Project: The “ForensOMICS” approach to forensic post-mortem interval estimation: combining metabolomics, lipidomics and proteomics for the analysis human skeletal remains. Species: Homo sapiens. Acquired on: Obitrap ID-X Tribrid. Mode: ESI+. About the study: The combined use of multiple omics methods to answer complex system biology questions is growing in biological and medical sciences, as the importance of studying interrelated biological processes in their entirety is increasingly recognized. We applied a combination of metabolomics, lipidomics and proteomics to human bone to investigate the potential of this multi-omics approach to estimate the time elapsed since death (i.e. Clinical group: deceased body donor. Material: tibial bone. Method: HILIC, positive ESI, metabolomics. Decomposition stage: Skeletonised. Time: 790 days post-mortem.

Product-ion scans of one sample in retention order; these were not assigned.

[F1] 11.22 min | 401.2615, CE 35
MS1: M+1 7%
68.0675 (360), 68.0695 (398), 71.0599 (478), 89.0593 (589), 121.1274 (403), 133.0854 (605), 240.9895 (376), 314.1609 (395), 323.0328 (436), 373.8854 (373), 401.2629 (999)

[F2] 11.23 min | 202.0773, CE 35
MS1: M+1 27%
54.1457 (32), 66.5923 (31), 68.3014 (36), 68.9824 (38), 73.4616 (33), 81.1858 (33), 83.1363 (30), 108.7817 (36), 111.2558 (33), 173.4572 (170), 173.4667 (91), 202.0771 (999)

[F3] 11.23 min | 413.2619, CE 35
70.0649 (410), 77.1008 (313), 262.1111 (283), 271.1667 (304), 317.9870 (305), 362.7052 (282), 383.3216 (359), 384.1725 (287), 413.2612 (999)

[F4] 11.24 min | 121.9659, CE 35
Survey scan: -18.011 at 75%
52.9822 (848), 60.9550 (896), 87.8918 (985), 96.0576 (889), 99.9890 (999)

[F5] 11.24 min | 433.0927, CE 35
75.6233 (132), 88.8571 (134), 89.0594 (280), 114.7141 (132), 173.4570 (304), 178.5416 (145), 361.5888 (166), 365.1050 (999), 399.9859 (153)

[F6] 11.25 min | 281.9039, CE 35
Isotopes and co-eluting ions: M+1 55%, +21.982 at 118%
62.0805 (964), 90.9764 (999), 108.8555 (807), 120.9452 (818), 212.1205 (828)

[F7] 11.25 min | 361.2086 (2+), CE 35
110.8605 (353), 117.2186 (357), 147.3501 (708), 147.3590 (999), 147.3688 (598), 147.3778 (595), 173.4636 (499), 184.6606 (344), 228.1064 (376), 234.2714 (359), 313.9536 (373), 383.8931 (337), 397.5776 (360), 425.1187 (359), 508.4676 (345), 519.2326 (340), 552.5365 (363), 553.3224 (688)

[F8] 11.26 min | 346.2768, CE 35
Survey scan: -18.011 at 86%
75.0258 (771), 83.9918 (221), 93.0362 (762), 100.9308 (180), 117.0726 (591), 120.9831 (204), 131.1574 (229), 286.2180 (261), 287.7319 (221), 304.2299 (999)

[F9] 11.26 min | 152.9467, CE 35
59.5140 (443), 60.8835 (444), 64.4833 (446), 68.2206 (458), 76.8238 (593), 87.3947 (497), 90.6238 (547), 102.7366 (481), 104.8516 (500), 111.6316 (454), 116.2069 (495), 116.4244 (498), 147.3314 (436), 147.3393 (541), 147.3499 (927), 147.3599 (999), 147.3684 (956)

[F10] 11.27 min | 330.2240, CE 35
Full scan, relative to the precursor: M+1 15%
98.9838 (999), 107.1328 (339), 114.1025 (330), 115.0863 (332), 126.8341 (299), 129.1015 (529), 256.1835 (309), 330.2242 (867)

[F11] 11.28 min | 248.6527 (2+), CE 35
70.0648 (999), 82.5493 (138), 88.1605 (131), 94.7450 (119), 159.8331 (122), 173.4605 (405), 185.4994 (137), 202.6627 (125), 208.4099 (129), 216.9148 (138), 271.2664 (138), 295.8910 (179), 356.0026 (119), 399.2451 (288), 421.1292 (131), 451.5701 (133)

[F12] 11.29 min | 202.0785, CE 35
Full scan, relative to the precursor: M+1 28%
56.0051 (34), 57.6212 (28), 59.3456 (32), 70.4073 (31), 71.2089 (28), 72.4605 (31), 90.7031 (36), 92.2385 (29), 92.6874 (33), 125.8221 (29), 129.8740 (30), 137.3053 (28), 148.2535 (27), 160.2986 (36), 173.4607 (180), 202.0770 (999)

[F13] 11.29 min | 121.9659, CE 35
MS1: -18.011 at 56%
50.2230 (851), 50.8922 (999), 52.5066 (888), 52.5978 (808), 52.8707 (959), 54.7234 (858), 65.7962 (837), 68.1154 (897), 73.8330 (863), 74.3024 (921), 74.7830 (883), 77.7951 (958), 93.0573 (997), 93.7654 (932), 114.6457 (894), 120.2868 (874)

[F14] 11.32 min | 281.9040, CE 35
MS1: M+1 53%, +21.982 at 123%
58.9916 (527), 68.9358 (632), 90.9762 (999), 95.0850 (695), 100.0728 (521), 141.9391 (559), 143.0418 (696), 147.0709 (538), 156.0463 (580), 201.2111 (687), 233.0047 (628)

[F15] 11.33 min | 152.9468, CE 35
50.4322 (521), 55.9754 (460), 57.1582 (413), 70.2007 (399), 72.9438 (415), 100.1851 (464), 105.8092 (400), 111.9134 (427), 114.4337 (405), 147.3302 (475), 147.3383 (550), 147.3461 (703), 147.3564 (999), 147.3644 (868), 147.3739 (817), 147.3825 (727), 148.3475 (419)

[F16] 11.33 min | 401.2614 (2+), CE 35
89.0591 (199), 130.8944 (117), 133.0853 (220), 145.5367 (118), 146.6520 (127), 173.4581 (999), 173.4671 (254), 177.1115 (212), 190.9210 (162), 197.0037 (149), 197.7703 (164), 203.8172 (174), 203.8723 (151), 210.1103 (151), 246.7925 (145), 251.8951 (155), 386.8702 (166), 493.9390 (184)

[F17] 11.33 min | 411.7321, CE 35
70.0649 (999), 82.9847 (465), 87.0436 (691), 90.9762 (704), 104.1159 (479), 106.0652 (467), 127.8384 (490), 146.1167 (491)

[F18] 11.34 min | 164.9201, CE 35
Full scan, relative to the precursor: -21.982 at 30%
51.5938 (470), 65.9495 (468), 76.6003 (462), 77.3377 (432), 93.2705 (514), 95.5094 (437), 97.8481 (441), 117.5614 (506), 131.3936 (511), 136.5323 (434), 138.1286 (432), 146.2123 (580), 147.3375 (532), 147.3466 (688), 147.3563 (999), 147.3649 (938), 147.3741 (635), 147.3827 (496)

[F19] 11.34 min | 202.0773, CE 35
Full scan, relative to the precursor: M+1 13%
52.8999 (25), 53.9678 (31), 57.0407 (32), 118.8506 (32), 189.1077 (30), 190.0974 (29), 202.0770 (999)

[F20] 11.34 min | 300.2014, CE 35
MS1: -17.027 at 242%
78.0741 (457), 82.8721 (442), 86.0596 (535), 164.9196 (999), 283.3510 (481)

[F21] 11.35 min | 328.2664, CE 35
75.0258 (227), 93.0363 (378), 98.9837 (999), 100.8626 (120), 108.0589 (120), 113.9361 (137), 128.0186 (111), 133.0853 (218), 147.1705 (120), 250.1416 (134), 259.2198 (125), 283.1742 (205)

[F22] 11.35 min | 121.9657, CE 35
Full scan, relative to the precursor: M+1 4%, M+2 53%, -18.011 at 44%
94.0647 (999), 113.0790 (629), 115.1328 (664)

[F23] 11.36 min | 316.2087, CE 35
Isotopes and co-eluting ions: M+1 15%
70.0648 (550), 81.9062 (234), 101.0706 (307), 129.1015 (240), 145.8206 (225), 150.0447 (276), 171.1236 (360), 316.2082 (999)

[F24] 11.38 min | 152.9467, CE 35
52.7601 (743), 60.5042 (893), 61.0229 (804), 64.3245 (849), 83.2826 (747), 92.5784 (735), 93.1713 (780), 108.0440 (999)

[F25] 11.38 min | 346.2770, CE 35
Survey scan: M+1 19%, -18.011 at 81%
75.0257 (719), 93.0363 (555), 97.9379 (238), 100.9911 (214), 117.0724 (470), 198.8311 (250), 295.7446 (261), 304.2296 (999), 313.6594 (245)

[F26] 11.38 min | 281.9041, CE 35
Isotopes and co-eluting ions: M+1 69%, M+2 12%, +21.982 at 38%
72.8232 (480), 76.6772 (518), 77.5578 (579), 87.0438 (569), 90.9762 (765), 99.7826 (468), 113.0460 (572), 147.3202 (488), 147.3294 (604), 147.3382 (864), 147.3465 (971), 147.3569 (814), 147.3647 (999), 147.3740 (696), 173.4576 (701), 173.4651 (951), 181.7178 (505), 217.6698 (469)

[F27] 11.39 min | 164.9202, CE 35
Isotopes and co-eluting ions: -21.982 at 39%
59.6042 (896), 60.1467 (855), 67.1790 (965), 86.6918 (896), 108.3813 (999), 116.9671 (979)

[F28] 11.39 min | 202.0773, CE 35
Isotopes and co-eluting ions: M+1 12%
56.1849 (27), 61.9697 (30), 75.3301 (38), 97.6271 (32), 102.2058 (37), 113.7607 (31), 158.4543 (31), 168.5049 (33), 173.4637 (62), 202.0771 (999)

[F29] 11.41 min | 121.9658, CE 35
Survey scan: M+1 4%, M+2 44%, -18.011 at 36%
79.0282 (627), 93.0569 (999), 93.9990 (586), 105.0695 (685)

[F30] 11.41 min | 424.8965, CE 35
90.9762 (999), 127.9723 (411), 220.9333 (653), 266.8861 (408), 288.9212 (835), 304.2456 (421)

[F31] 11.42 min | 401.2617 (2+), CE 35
89.0594 (189), 133.0852 (260), 153.2467 (185), 161.9680 (201), 163.2676 (203), 171.1731 (203), 173.4636 (999), 174.8295 (206), 177.4015 (233), 198.7685 (221), 226.0336 (231), 235.4702 (223), 244.1151 (228), 247.1621 (201), 278.7755 (225), 338.7982 (264), 608.2881 (257), 647.8455 (288)

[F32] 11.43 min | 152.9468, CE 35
53.6820 (771), 65.5484 (764), 91.1720 (791), 94.7962 (885), 131.8390 (892), 137.0526 (839), 138.2371 (999), 145.9736 (774), 148.2451 (782)

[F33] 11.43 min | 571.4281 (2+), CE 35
110.1958 (268), 113.5596 (294), 133.0854 (586), 142.3039 (332), 144.5852 (383), 155.0618 (426), 155.9283 (394), 161.0087 (375), 173.4645 (999), 177.1112 (523), 225.6165 (455), 232.4653 (446), 295.9655 (455), 404.4817 (539), 475.2645 (541), 476.4612 (467), 522.2244 (472)

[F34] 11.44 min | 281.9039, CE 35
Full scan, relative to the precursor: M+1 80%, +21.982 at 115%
59.4129 (248), 75.3163 (242), 90.9763 (382), 102.8742 (270), 114.2733 (251), 173.4584 (999), 205.9167 (275)

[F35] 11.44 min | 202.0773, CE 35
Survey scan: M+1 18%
52.7692 (28), 63.3528 (28), 73.1543 (28), 73.2012 (28), 120.9120 (30), 155.2625 (29), 173.4569 (56), 173.4649 (57), 202.0770 (999)

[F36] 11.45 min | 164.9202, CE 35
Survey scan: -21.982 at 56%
50.0032 (861), 66.3226 (917), 97.5356 (900), 99.8382 (999), 110.4308 (797), 154.3989 (856)

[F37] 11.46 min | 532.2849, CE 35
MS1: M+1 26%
113.1195 (162), 126.4714 (162), 173.4596 (999), 345.1063 (167), 532.2841 (292)

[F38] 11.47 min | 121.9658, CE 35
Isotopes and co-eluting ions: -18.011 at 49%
62.9286 (764), 92.8939 (768), 93.0568 (999), 94.0650 (868), 107.8908 (713)

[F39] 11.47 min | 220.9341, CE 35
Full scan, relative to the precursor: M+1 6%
76.0965 (155), 88.9743 (184), 90.9762 (999), 91.0536 (232), 138.1789 (178), 144.0004 (181)

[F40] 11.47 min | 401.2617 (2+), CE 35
89.0593 (225), 100.2056 (103), 106.0366 (112), 106.9678 (109), 109.7041 (114), 121.5330 (114), 123.4897 (135), 127.4144 (129), 161.8141 (167), 168.7750 (163), 173.4597 (999), 208.3035 (159), 213.1561 (153), 223.4761 (170), 250.2016 (184), 364.7285 (174), 374.3661 (200), 469.2260 (186)

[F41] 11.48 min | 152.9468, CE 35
63.0161 (777), 68.0198 (799), 108.0439 (999), 117.8810 (960), 119.0038 (815)

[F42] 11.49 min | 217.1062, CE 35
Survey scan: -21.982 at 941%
63.9105 (292), 70.0903 (273), 80.9477 (458), 83.0490 (358), 83.1048 (271), 101.9788 (253), 109.1318 (262), 111.0435 (397), 116.0843 (276), 118.9644 (259), 155.0701 (310), 157.9184 (232), 195.8122 (250), 203.0690 (256), 217.1040 (999)

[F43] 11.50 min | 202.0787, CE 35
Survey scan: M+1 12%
54.1548 (28), 64.5890 (33), 64.8294 (31), 65.6004 (30), 77.5601 (27), 78.6645 (27), 93.7221 (30), 107.0653 (27), 127.6534 (32), 152.8740 (35), 173.4607 (122), 202.0770 (999)

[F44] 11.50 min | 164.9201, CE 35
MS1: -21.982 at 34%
50.8622 (894), 52.6981 (812), 58.5860 (896), 59.3723 (850), 62.7486 (863), 65.0876 (872), 67.7630 (931), 67.8497 (780), 80.2501 (946), 86.2589 (999), 89.6901 (956), 92.1353 (936), 95.2556 (889)

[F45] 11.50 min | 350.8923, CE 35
62.0134 (454), 89.0595 (631), 90.9762 (999), 92.1115 (457), 95.8746 (526), 120.8829 (585), 150.0256 (546), 165.1175 (497), 165.1577 (536), 173.7892 (590), 237.9233 (523), 288.7346 (505)

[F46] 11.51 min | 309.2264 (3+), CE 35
140.5224 (259), 140.6442 (252), 159.5567 (242), 163.7465 (258), 163.8524 (294), 173.4566 (999), 173.4657 (820), 174.4375 (260), 202.4857 (313), 207.4793 (323), 212.2700 (288), 257.8760 (345), 300.5110 (345), 391.2165 (298), 409.1706 (311), 507.9382 (377), 687.7810 (359), 706.6625 (322)

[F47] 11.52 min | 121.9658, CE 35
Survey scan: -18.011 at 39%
80.0489 (778), 88.0043 (579), 93.0570 (999)

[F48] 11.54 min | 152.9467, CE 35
70.0555 (947), 86.9076 (819), 112.1310 (743), 118.0908 (799), 124.9988 (999), 130.0163 (799), 140.0663 (804)

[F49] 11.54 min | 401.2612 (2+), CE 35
89.0594 (364), 147.3426 (479), 147.3521 (735), 147.3605 (939), 147.3708 (575), 147.3791 (758), 147.3881 (407), 147.3970 (411), 161.5434 (360), 173.4615 (999), 177.1116 (687), 200.7459 (443), 252.3073 (460), 314.4962 (472), 367.4261 (503), 436.2603 (484), 480.1560 (504), 708.1738 (546)

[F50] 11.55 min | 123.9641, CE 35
63.0511 (840), 74.0126 (766), 109.1120 (999)

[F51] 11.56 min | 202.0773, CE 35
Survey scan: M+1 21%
60.9201 (32), 107.1479 (29), 111.0211 (34), 140.9320 (36), 202.0771 (999)

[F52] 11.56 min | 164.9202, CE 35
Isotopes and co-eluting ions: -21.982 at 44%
68.3987 (286), 74.8395 (330), 76.6320 (300), 76.7463 (283), 91.2721 (300), 106.2374 (318), 111.5347 (293), 119.6725 (340), 121.4144 (283), 121.9642 (280), 122.3459 (324), 143.6480 (380), 147.3421 (604), 147.3506 (550), 147.3596 (999), 147.3683 (587), 147.3783 (393), 164.9196 (476)

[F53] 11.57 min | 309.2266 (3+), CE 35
96.7675 (111), 111.3214 (110), 113.8017 (115), 116.0214 (122), 116.2048 (116), 122.7476 (173), 124.9104 (134), 125.3614 (137), 135.8292 (123), 141.5154 (153), 147.1776 (170), 154.3394 (137), 162.5777 (152), 163.5237 (163), 164.3229 (146), 173.4621 (999), 200.3926 (161), 366.5410 (195)

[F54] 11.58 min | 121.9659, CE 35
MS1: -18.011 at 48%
56.6480 (863), 59.3653 (999), 66.1714 (913), 75.2497 (886), 77.3391 (777), 80.0490 (947), 84.7232 (759), 93.8495 (787), 95.1434 (908), 96.7762 (743), 105.6709 (901), 120.3407 (722)

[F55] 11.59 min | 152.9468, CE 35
63.0959 (767), 80.0490 (999), 84.8927 (776), 87.0500 (870), 110.0983 (899)

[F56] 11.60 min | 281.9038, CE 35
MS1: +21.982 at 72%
73.0537 (749), 75.0891 (688), 78.8770 (610), 87.0435 (624), 90.1047 (587), 90.9762 (730), 115.0448 (607), 146.9703 (655), 235.8468 (807), 243.3024 (678), 271.7144 (999)

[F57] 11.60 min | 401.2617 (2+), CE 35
89.0594 (832), 99.0472 (321), 104.1132 (307), 118.1375 (417), 126.4048 (464), 133.0854 (576), 134.9860 (557), 140.7694 (479), 147.3435 (619), 147.3530 (999), 147.3622 (690), 147.3806 (491), 152.4038 (440), 158.0309 (524), 173.4585 (929), 177.2817 (553), 236.5740 (471), 724.7184 (560)

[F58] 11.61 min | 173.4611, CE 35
52.7603 (234), 59.2448 (254), 60.1341 (229), 60.1414 (266), 86.5451 (243), 92.2121 (247), 96.2410 (269), 97.0729 (261), 153.3531 (289), 173.4591 (999)

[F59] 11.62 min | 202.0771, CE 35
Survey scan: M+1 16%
57.9011 (33), 71.1022 (37), 71.1044 (32), 124.9247 (33), 127.9086 (34), 174.0126 (35), 202.0770 (999)

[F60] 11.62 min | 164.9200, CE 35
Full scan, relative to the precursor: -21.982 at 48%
51.6860 (843), 66.0456 (939), 79.9314 (926), 93.2795 (947), 98.9881 (999), 110.3244 (860), 138.3121 (905)

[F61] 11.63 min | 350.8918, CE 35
90.9763 (999), 133.0084 (661), 249.1625 (625), 305.2497 (661)

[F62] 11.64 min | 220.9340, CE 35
55.8937 (193), 90.9762 (999), 109.1104 (239), 116.0389 (185), 123.9522 (197), 174.1465 (204)

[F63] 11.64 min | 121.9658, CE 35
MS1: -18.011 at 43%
52.0740 (804), 57.0299 (829), 57.0483 (999)

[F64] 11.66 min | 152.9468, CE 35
50.5199 (876), 51.4603 (967), 54.2487 (886), 54.6044 (946), 61.6514 (894), 72.7619 (968), 80.8915 (999), 102.3069 (863), 105.2511 (868), 125.0170 (776), 131.8156 (953), 140.7636 (814), 145.9073 (957)

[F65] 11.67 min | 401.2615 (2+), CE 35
89.0592 (713), 133.0852 (551), 147.3398 (514), 147.3482 (781), 147.3569 (992), 147.3666 (678), 147.3755 (761), 165.9828 (442), 173.4580 (999), 173.4653 (828), 186.4259 (576), 218.2865 (480), 290.2735 (505), 337.3155 (546), 381.2660 (499), 411.3494 (540), 419.0353 (556), 603.3982 (548)

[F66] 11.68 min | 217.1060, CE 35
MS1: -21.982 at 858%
54.9198 (697), 80.9476 (780), 83.0488 (608), 98.0400 (581), 111.0434 (896), 155.0698 (999), 215.1344 (578)

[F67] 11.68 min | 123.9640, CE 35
115.0580 (891), 117.0952 (999), 121.0033 (991)

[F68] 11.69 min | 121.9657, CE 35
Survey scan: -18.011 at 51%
72.0847 (999), 75.0858 (943), 93.0570 (979)

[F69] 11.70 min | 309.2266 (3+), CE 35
96.8835 (103), 97.9550 (96), 97.9588 (89), 98.8571 (78), 105.9834 (97), 107.8043 (98), 110.2125 (96), 122.7480 (135), 130.0681 (144), 133.6274 (134), 173.4601 (999), 176.3753 (156), 257.8760 (296), 265.0788 (165), 703.9937 (186), 841.9520 (176)

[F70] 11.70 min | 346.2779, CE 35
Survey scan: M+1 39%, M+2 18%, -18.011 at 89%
75.0257 (649), 93.0362 (999), 107.1110 (181), 109.9589 (175), 114.9725 (190), 117.0724 (223), 117.9709 (179), 286.2187 (296), 304.2292 (807), 344.6767 (189)

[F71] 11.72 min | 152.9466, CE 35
75.1021 (773), 79.9029 (999), 83.0887 (793), 97.9121 (824), 115.0109 (818), 133.1189 (938)

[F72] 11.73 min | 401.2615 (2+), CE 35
89.0592 (497), 133.0856 (765), 144.1307 (437), 147.3004 (415), 147.3427 (597), 147.3520 (856), 147.3606 (903), 147.3690 (643), 147.3778 (636), 147.3869 (475), 160.5457 (427), 173.4585 (999), 199.1405 (446), 222.8749 (460), 320.0955 (597), 352.0416 (481), 469.9743 (564), 684.4341 (573)

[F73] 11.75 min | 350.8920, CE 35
90.9763 (999), 106.0732 (752), 151.0961 (987), 187.0858 (850), 228.1927 (775), 250.7310 (849)

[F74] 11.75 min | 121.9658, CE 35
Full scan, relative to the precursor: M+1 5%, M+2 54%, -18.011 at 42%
92.8568 (775), 93.0568 (999), 99.9058 (825)
